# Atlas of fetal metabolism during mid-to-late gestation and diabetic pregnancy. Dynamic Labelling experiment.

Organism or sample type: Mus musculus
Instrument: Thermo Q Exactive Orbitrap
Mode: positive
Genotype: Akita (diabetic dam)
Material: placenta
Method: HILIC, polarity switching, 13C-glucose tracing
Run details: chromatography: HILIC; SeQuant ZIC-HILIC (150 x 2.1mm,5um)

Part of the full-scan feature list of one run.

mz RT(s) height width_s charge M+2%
645.809 1372 2.1e4 14 - -
667.791 1372 2.0e4 14 - -
742.756 1372 1.9e4 17 - -
826.736 1372 1.9e4 20 - -
162.953 1372 1.9e4 54 - -
594.800 1372 1.8e4 17 - -
709.782 1372 1.6e4 14 - -
928.755 1372 1.6e4 14 - -
729.790 1372 1.6e4 14 - -
420.865 1372 1.6e4 27 - -
751.773 1372 1.5e4 14 - -
738.809 1372 1.4e4 27 - -
354.894 1372 1.4e4 27 - -
398.884 1372 1.4e4 10 - -
581.836 1372 1.3e4 14 - -
835.754 1372 1.3e4 14 - -
466.855 1372 1.3e4 14 - -
906.773 1372 1.3e4 17 - -
837.725 1372 1.3e4 10 - -
718.799 1372 1.3e4 14 - -
866.757 1372 1.3e4 14 - -
548.863 1372 1.3e4 14 - -
822.791 1372 1.2e4 14 - -
771.782 1372 1.2e4 14 - -
145.980 1372 1.1e4 17 - -
97.040 1372 1.1e4 245 - -
87.056 1372 1.1e4 315 - -
855.763 1372 1.1e4 14 - -
813.772 1372 1.1e4 14 - -
815.745 1372 1.1e4 14 - -
352.899 1372 1.1e4 57 - -
72.045 1372 1.1e4 223 - -
700.764 1372 1.0e4 14 - -
484.894 1372 9.3e3 50 - -
848.717 1372 8.7e3 17 - -
665.817 1372 7.8e3 14 - -
884.790 1372 7.8e3 14 - -
689.772 1372 7.3e3 14 - -
312.906 1372 6.5e3 27 - -
954.682 1372 6.4e3 14 - -
215.163 1372 6.4e3 417 - -
800.808 1372 6.3e3 14 - -
296.917 1376 5.1e4 20 - -
314.901 1376 4.8e4 20 - -
256.058 1376 1.8e4 37 - -
380.899 1376 1.1e4 14 - -
97.076 1376 6.6e3 342 - -
353.206 1379 7.5e4 17 1 -
400.243 1379 6.0e4 17 1 -
292.875 1379 5.1e4 14 - -
428.202 1379 3.4e4 10 - -
332.867 1379 3.3e4 14 - -
375.188 1379 3.2e4 17 - -
111.117 1379 3.2e4 20 - -
283.164 1379 2.7e4 17 - -
226.904 1379 2.6e4 14 - -
335.195 1379 2.6e4 13 - -
127.970 1379 2.3e4 24 - -
406.220 1379 2.3e4 20 - -
340.320 1379 2.2e4 13 - -
398.839 1379 1.9e4 17 - -
370.232 1379 1.9e4 31 - -
128.961 1379 1.9e4 34 - -
139.111 1379 1.6e4 449 - -
80.948 1379 1.6e4 13 - -
336.179 1379 1.3e4 13 - -
186.912 1379 1.2e4 34 - -
262.912 1379 1.1e4 27 - -
128.943 1379 1.0e4 34 - -
202.945 1379 9.2e3 47 - -
284.919 1379 7.9e3 60 - -
163.075 1382 7.7e4 13 - -
234.184 1382 7.6e4 13 - -
279.158 1382 7.3e4 13 - -
220.133 1382 7.0e4 13 - -
161.096 1382 6.1e4 13 - -
319.283 1382 5.7e4 13 - -
173.117 1382 5.7e4 17 - -
218.948 1382 5.5e4 20 - -
296.925 1382 5.2e4 20 - -
199.169 1382 5.0e4 17 - -
90.092 1382 4.9e4 44 - -
318.299 1382 4.8e4 10 - -
107.070 1382 4.8e4 24 - -
193.133 1382 4.4e4 20 - -
314.304 1382 4.2e4 13 - -
301.140 1382 4.1e4 10 - -
252.024 1382 4.1e4 41 - -
193.158 1382 4.0e4 13 - -
286.273 1382 3.7e4 13 - -
415.210 1382 3.7e4 13 - -
151.096 1382 3.6e4 13 - -
296.050 1382 3.4e4 44 - -
117.070 1382 3.4e4 17 - -
153.091 1382 3.2e4 17 - -
219.098 1382 3.1e4 10 - -
212.164 1382 3.1e4 10 - -
135.080 1382 3.0e4 17 - -
294.205 1382 2.9e4 13 - -
175.148 1382 2.8e4 13 - -
258.242 1382 2.7e4 13 - -
329.004 1382 2.7e4 13 - -
214.179 1382 2.7e4 13 - -
327.007 1382 2.6e4 17 - -
119.086 1382 2.6e4 20 - -
123.117 1382 2.5e4 92 - -
315.252 1382 2.4e4 10 - -
177.054 1382 2.4e4 13 - -
137.096 1382 2.4e4 17 - -
198.000 1382 2.4e4 17 - -
362.022 1382 2.0e4 38 - -
219.982 1382 2.0e4 20 - -
240.930 1382 1.9e4 20 - -
200.164 1382 1.9e4 13 - -
227.200 1382 1.9e4 13 - -
249.184 1382 1.9e4 17 - -
166.086 1382 1.8e4 13 - -
177.127 1382 1.8e4 13 - -
317.996 1382 1.7e4 55 - -
357.988 1382 1.7e4 34 - -
255.231 1382 1.5e4 17 - -
183.101 1382 1.5e4 20 - -
121.101 1382 1.5e4 31 - -
135.116 1382 1.5e4 24 - -
213.184 1382 1.4e4 10 - -
233.189 1382 1.4e4 10 - -
137.132 1382 1.4e4 373 - -
183.138 1382 1.4e4 17 - -
335.156 1382 1.4e4 24 - -
388.210 1382 1.3e4 17 - -
195.137 1382 1.3e4 20 - -
127.112 1382 1.3e4 249 - -
133.101 1382 1.2e4 20 - -
243.148 1382 1.2e4 10 - -
181.122 1382 1.2e4 24 - -
179.990 1382 1.2e4 20 - -
191.164 1382 1.2e4 13 - -
186.148 1382 1.2e4 13 - -
178.956 1382 1.1e4 27 - -
223.169 1382 1.1e4 17 - -
241.216 1382 1.1e4 27 - -
169.122 1382 1.1e4 334 - -
261.159 1382 1.1e4 13 - -
164.930 1382 1.1e4 37 - -
136.075 1382 1.1e4 347 - -
93.070 1382 1.1e4 31 - -
105.070 1382 8.2e3 31 - -
423.960 1382 8.1e3 61 - -
185.153 1382 8.1e3 232 - -
126.055 1382 6.8e3 34 - -
138.066 1382 6.7e3 343 - -
306.901 1382 6.5e3 53 - -
157.084 1382 5.9e3 38 - -
91.055 1386 8.0e4 13 - -
238.179 1386 6.8e4 13 - -
310.309 1386 6.5e4 10 - -
282.278 1386 6.5e4 13 - -
158.154 1386 6.3e4 17 - -
211.169 1386 4.3e4 17 - -
146.980 1386 4.1e4 20 - -
228.232 1386 3.9e4 10 - -
125.071 1386 3.6e4 20 - -
170.117 1386 3.4e4 17 - -
335.124 1386 3.3e4 13 - -
272.257 1386 3.1e4 17 - -
280.262 1386 3.0e4 13 - -
247.180 1386 2.9e4 14 - -
336.325 1386 2.6e4 10 - -
254.247 1386 2.6e4 13 - -
107.086 1386 2.5e4 30 - -
125.096 1386 2.5e4 37 - -
142.122 1386 2.4e4 17 - -
198.185 1386 2.3e4 10 - -
156.138 1386 2.1e4 20 - -
186.185 1386 2.1e4 13 - -
196.169 1386 1.9e4 13 - -
197.153 1386 1.9e4 17 - -
121.966 1386 1.8e4 20 - -
154.122 1386 1.7e4 17 - -
168.138 1386 1.6e4 14 - -
144.138 1386 1.6e4 17 - -
169.133 1386 1.4e4 20 - -
209.153 1386 1.3e4 17 - -
151.086 1386 1.3e4 17 - -
81.070 1386 1.3e4 500 - -
197.128 1386 1.2e4 17 - -
402.014 1386 8.6e3 34 - -
129.070 1386 6.6e3 34 - -
235.169 1386 6.2e3 206 - -
95.061 1389 7.5e4 55 - -
95.086 1389 6.4e4 17 - -
360.322 1389 4.3e4 10 - -
200.200 1389 3.6e4 10 - -
210.185 1389 3.1e4 17 - -
172.169 1389 2.4e4 17 - -
209.059 1389 1.6e4 10 - -
166.122 1389 1.2e4 17 - -
150.091 1389 6.0e3 14 - -
122.096 1392 5.2e4 17 - -
295.069 1392 4.3e4 14 - -
112.108 1392 2.4e4 21 - -
113.109 1392 1.2e4 27 - -
180.101 1392 9.3e3 31 - -
136.112 1392 7.4e3 18 - -
113.118 1392 4.7e3 21 - -
181.169 1396 1.5e4 14 - -
158.096 1396 9.1e3 18 - -
128.969 1396 7.9e3 17 - -
129.052 1396 5.1e3 72 - -
447.346 1396 4.7e3 24 - -
418.870 1396 4.7e3 24 - -
793.763 1396 3.8e3 49 - -
680.478 1399 6.9e4 21 1 10
274.273 1399 6.5e4 14 - -
168.068 1399 4.4e4 62 - -
685.433 1399 2.8e4 21 1 -
369.383 1399 1.6e4 31 - -
341.351 1399 1.5e4 31 - -
667.790 1399 1.1e4 31 - -
128.938 1399 9.1e3 21 - -
740.782 1399 6.6e3 21 - -
762.763 1399 5.2e3 45 - -
73.716 1399 5.2e3 14 - -
184.063 1399 4.8e3 31 - -
246.242 1403 6.8e4 17 1 -
218.211 1403 2.3e4 24 - -
313.320 1403 1.5e4 31 - -
145.076 1403 1.3e4 17 - -
144.080 1403 7.6e3 14 - -
156.076 1403 5.6e3 38 - -
154.053 1403 4.8e3 55 - -
285.289 1406 7.9e3 28 - -
512.502 1406 7.2e3 25 - -
711.754 1406 3.5e3 24 - -
605.790 1410 9.2e3 49 - -
488.837 1410 6.8e3 35 - -
171.099 1410 4.6e3 134 - -
438.377 1410 3.9e3 103 - -
548.863 1410 3.8e3 93 - -
128.949 1413 4.3e4 93 - -
647.456 1413 1.4e4 28 1 -
435.854 1413 7.4e3 45 - -
645.809 1413 4.0e3 24 - -
95.086 1417 4.9e4 28 - -
550.835 1417 3.3e3 45 - -
813.772 1417 3.0e3 21 - -
206.024 1420 4.0e3 58 - -
540.533 1424 7.1e3 31 - -
137.025 1424 3.1e3 48 - -
139.086 1424 2.7e3 35 - -
413.011 1427 1.3e4 59 - -
232.040 1427 6.0e3 52 - -
146.117 1427 4.1e3 252 - -
446.999 1427 3.8e3 41 - -
314.178 1427 3.0e3 45 - -
255.231 1427 2.9e3 20 - -
140.068 1431 6.0e3 83 - -
252.996 1431 2.2e3 24 - -
369.022 1434 7.0e4 58 1 75
112.108 1434 2.7e4 41 - -
230.916 1434 3.9e3 52 - -
96.045 1434 3.8e3 189 - -
212.164 1434 3.8e3 14 - -
214.983 1434 3.7e3 45 - -
400.836 1434 2.9e3 41 - -
659.775 1434 2.4e3 38 - -
90.092 1437 3.8e4 58 - -
415.012 1437 8.7e3 65 - -
112.126 1437 3.5e3 17 - -
138.055 1437 3.2e3 99 - -
448.999 1437 2.7e3 31 - -
215.164 1437 2.3e3 20 - -
95.086 1441 6.3e4 24 - -
100.076 1441 4.1e4 48 - -
530.406 1441 2.3e3 31 - -
537.164 1444 2.8e3 62 - -
120.056 1448 3.0e3 48 - -
167.143 1448 2.5e3 34 - -
866.726 1451 3.7e3 52 - -
432.279 1451 2.5e3 20 - -
406.221 1451 2.4e3 38 - -
160.901 1454 4.1e3 82 - -
132.101 1454 3.2e3 86 - -
510.397 1454 3.1e3 31 - -
291.169 1454 3.1e3 85 - -
272.257 1458 2.7e3 82 - -
266.914 1458 2.5e3 24 - -
208.933 1458 2.4e3 21 - -
413.858 1462 3.3e3 38 - -
526.429 1462 2.9e3 75 - -
198.185 1462 2.7e3 27 - -
285.180 1462 2.3e3 28 - -
262.143 1465 2.8e3 28 - -
212.164 1465 2.6e3 17 - -
112.108 1468 3.3e4 69 - -
112.125 1468 4.8e3 96 - -
163.115 1468 3.3e3 79 - -
204.123 1468 2.9e3 45 - -
690.769 1468 2.5e3 38 - -
771.781 1472 3.3e3 44 - -
101.079 1472 2.5e3 58 - -
136.087 1472 2.5e3 34 - -
824.763 1475 2.9e3 24 - -
584.805 1475 2.6e3 34 - -
141.138 1479 3.9e3 137 - -
572.803 1479 3.6e3 21 - -
447.346 1479 3.2e3 35 - -
149.132 1479 2.9e3 106 - -
261.159 1479 2.9e3 75 - -
169.133 1479 2.4e3 65 - -
100.076 1482 4.0e4 14 - -
241.215 1482 2.8e3 86 - -
573.950 1482 2.8e3 24 - -
404.433 1482 2.8e3 41 - -
223.168 1482 2.6e3 34 - -
432.236 1482 2.2e3 41 - -
95.086 1485 7.8e4 45 - -
482.403 1485 3.4e3 211 - -
550.835 1485 3.3e3 44 - -
446.424 1485 3.1e3 145 - -
740.780 1485 3.1e3 31 - -
225.184 1485 2.8e3 41 - -
445.118 1489 3.3e3 187 - -
552.388 1489 3.2e3 31 - -
659.776 1489 2.9e3 69 - -
244.132 1489 2.7e3 58 - -
112.095 1489 2.4e3 17 - -
793.763 1492 3.7e3 136 - -
928.658 1492 2.8e3 34 - -
274.273 1492 2.7e3 31 - -
170.950 1492 2.5e3 69 - -
88.040 1492 2.3e3 38 - -
149.096 1492 2.2e3 44 - -
175.148 1496 3.0e3 58 - -
178.133 1496 2.9e3 65 - -
226.107 1496 2.8e3 180 - -
255.231 1496 2.3e3 21 - -
112.099 1499 4.6e3 134 - -
355.367 1499 3.6e3 96 - -
488.415 1499 3.4e3 72 - -
139.086 1502 2.9e3 41 - -
121.065 1502 2.7e3 48 - -
102.974 1502 2.6e3 55 - -
165.091 1502 2.3e3 38 - -
729.790 1506 3.9e3 113 - -
537.164 1506 3.4e3 24 - -
157.122 1506 2.9e3 24 - -
90.092 1509 3.4e4 31 - -
112.100 1509 3.8e3 41 - -
711.753 1509 3.4e3 96 - -
645.808 1509 3.2e3 103 - -
200.200 1509 3.2e3 38 - -
406.221 1509 3.1e3 41 - -
128.948 1513 3.6e4 51 - -
112.108 1513 3.3e4 69 - -
848.717 1513 3.9e3 191 - -
101.079 1513 3.1e3 105 - -
186.911 1513 2.9e3 31 - -
198.185 1513 2.7e3 44 - -
252.996 1513 2.4e3 38 - -
634.817 1516 4.8e3 174 - -
185.153 1516 3.5e3 79 - -
413.859 1516 2.7e3 21 - -
416.213 1516 2.5e3 96 - -
275.257 1516 2.5e3 17 - -
105.074 1516 2.2e3 21 - -
112.124 1520 4.9e3 89 - -
128.963 1520 3.7e3 21 - -
529.923 1520 3.5e3 34 - -
327.336 1520 3.1e3 55 - -
158.096 1520 1.8e3 28 - -
96.079 1523 3.6e3 191 - -
134.071 1523 2.9e3 17 - -
253.179 1523 2.7e3 55 - -
106.989 1523 2.4e3 79 - -
90.092 1527 3.7e4 41 - -
866.757 1530 4.3e3 31 - -
510.397 1530 3.8e3 38 - -
139.086 1530 3.6e3 52 - -
108.045 1530 2.6e3 38 - -
200.164 1530 2.6e3 38 - -
687.799 1533 4.3e3 183 - -
550.835 1533 3.7e3 17 - -
299.305 1533 3.0e3 96 - -
552.388 1533 2.8e3 65 - -
824.762 1533 2.7e3 28 - -
138.055 1533 2.7e3 17 - -
751.772 1537 3.6e3 187 - -
950.737 1537 3.2e3 109 - -
448.849 1537 3.1e3 127 - -
321.040 1537 2.9e3 127 - -
249.184 1537 2.5e3 35 - -
572.803 1540 4.2e3 118 - -
169.133 1540 2.3e3 21 - -
126.055 1540 2.3e3 72 - -
477.845 1544 3.1e3 28 - -
100.076 1547 4.4e4 96 - -
413.858 1547 3.1e3 51 - -
171.098 1547 2.6e3 48 - -
275.257 1547 2.4e3 38 - -
